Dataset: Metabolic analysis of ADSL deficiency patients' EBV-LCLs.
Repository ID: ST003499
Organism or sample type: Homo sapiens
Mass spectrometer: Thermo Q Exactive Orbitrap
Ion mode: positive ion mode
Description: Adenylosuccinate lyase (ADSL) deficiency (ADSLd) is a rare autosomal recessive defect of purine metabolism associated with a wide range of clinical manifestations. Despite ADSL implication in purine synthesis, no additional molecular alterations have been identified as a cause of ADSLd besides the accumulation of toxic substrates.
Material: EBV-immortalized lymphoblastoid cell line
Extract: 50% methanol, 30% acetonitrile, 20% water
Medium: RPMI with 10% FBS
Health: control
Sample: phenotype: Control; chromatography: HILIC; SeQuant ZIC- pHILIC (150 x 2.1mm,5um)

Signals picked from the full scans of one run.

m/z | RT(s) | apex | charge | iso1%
210.170 | 627 | 9.9e4 | - | -
175.108 | 627 | 9.8e4 | - | -
125.084 | 627 | 9.6e4 | - | -
163.054 | 627 | 9.6e4 | - | -
177.055 | 627 | 8.9e4 | - | -
108.056 | 627 | 8.8e4 | - | -
109.076 | 627 | 8.2e4 | - | -
128.954 | 628 | 7.6e5 | - | -
104.074 | 628 | 3.4e5 | - | -
127.087 | 628 | 2.6e5 | - | -
332.186 | 628 | 2.2e5 | - | -
152.047 | 628 | 1.9e5 | - | -
301.143 | 628 | 1.9e5 | - | -
168.946 | 628 | 1.7e5 | - | -
430.072 | 628 | 1.4e5 | - | -
198.113 | 628 | 1.3e5 | - | -
104.100 | 628 | 1.3e5 | - | -
468.389 | 628 | 1.1e5 | - | -
104.042 | 628 | 1.1e5 | - | -
251.175 | 628 | 1.0e5 | - | -
169.097 | 628 | 1.0e5 | - | -
380.337 | 628 | 1.0e5 | - | -
186.113 | 628 | 9.2e4 | - | -
196.097 | 628 | 9.0e4 | - | -
666.131 | 629 | 2.4e5 | - | -
313.176 | 629 | 2.2e5 | - | -
482.405 | 629 | 2.1e5 | - | -
342.202 | 629 | 1.5e5 | - | -
271.166 | 629 | 1.1e5 | - | -
234.918 | 629 | 1.0e5 | - | -
167.107 | 629 | 1.0e5 | - | -
102.068 | 629 | 8.7e4 | - | -
246.181 | 629 | 8.7e4 | - | -
158.173 | 629 | 8.3e4 | - | -
161.092 | 629 | 8.1e4 | - | -
392.034 | 631 | 3.7e5 | - | -
105.068 | 631 | 2.0e5 | - | -
91.058 | 631 | 1.8e5 | - | -
167.082 | 631 | 1.5e5 | - | -
272.150 | 631 | 1.4e5 | - | -
414.016 | 631 | 1.4e5 | - | -
120.102 | 631 | 1.3e5 | - | -
256.175 | 631 | 1.2e5 | - | -
170.118 | 631 | 1.2e5 | - | -
244.118 | 631 | 1.2e5 | - | -
610.183 | 631 | 1.1e5 | - | -
95.024 | 631 | 1.1e5 | - | -
348.087 | 631 | 1.1e5 | - | -
273.167 | 631 | 9.9e4 | - | -
254.139 | 631 | 9.8e4 | - | -
290.161 | 631 | 9.6e4 | - | -
232.118 | 631 | 9.0e4 | - | -
147.113 | 631 | 8.8e4 | - | -
286.201 | 631 | 8.7e4 | - | -
215.125 | 631 | 8.7e4 | - | -
153.091 | 631 | 8.5e4 | - | -
128.071 | 632 | 1.1e6 | 1 | 10
88.076 | 632 | 9.8e5 | - | -
76.039 | 632 | 4.5e5 | - | -
239.149 | 632 | 2.6e5 | - | -
249.135 | 632 | 2.5e5 | - | -
276.196 | 632 | 2.1e5 | - | -
405.199 | 632 | 1.8e5 | - | -
193.095 | 632 | 1.7e5 | - | -
152.071 | 632 | 1.4e5 | - | -
131.082 | 632 | 1.4e5 | - | -
141.066 | 632 | 1.3e5 | - | -
185.129 | 632 | 1.2e5 | - | -
184.097 | 632 | 1.1e5 | - | -
204.123 | 632 | 1.1e5 | - | -
317.154 | 632 | 1.0e5 | - | -
229.118 | 632 | 9.9e4 | - | -
206.102 | 632 | 9.6e4 | - | -
154.044 | 632 | 9.4e4 | - | -
370.052 | 633 | 1.1e6 | 1 | 11
139.018 | 633 | 9.8e5 | - | -
103.955 | 633 | 2.7e5 | - | -
186.076 | 633 | 2.1e5 | - | -
248.170 | 633 | 1.7e5 | - | -
332.005 | 633 | 1.6e5 | - | -
320.243 | 633 | 1.5e5 | - | -
162.984 | 633 | 1.4e5 | - | -
237.911 | 633 | 1.1e5 | - | -
151.096 | 634 | 3.2e5 | - | -
143.118 | 634 | 2.1e5 | - | -
130.159 | 634 | 2.0e5 | - | -
126.137 | 634 | 1.8e5 | - | -
251.054 | 634 | 1.3e5 | - | -
174.076 | 634 | 1.1e5 | - | -
220.082 | 636 | 7.3e5 | - | -
233.915 | 636 | 5.5e5 | - | -
261.121 | 636 | 3.4e5 | - | -
144.085 | 636 | 2.2e5 | - | -
146.081 | 636 | 2.1e5 | - | -
212.061 | 636 | 2.1e5 | - | -
205.109 | 636 | 1.7e5 | - | -
432.068 | 636 | 1.6e5 | - | -
205.119 | 636 | 1.4e5 | - | -
228.123 | 636 | 1.4e5 | - | -
162.112 | 636 | 1.3e5 | - | -
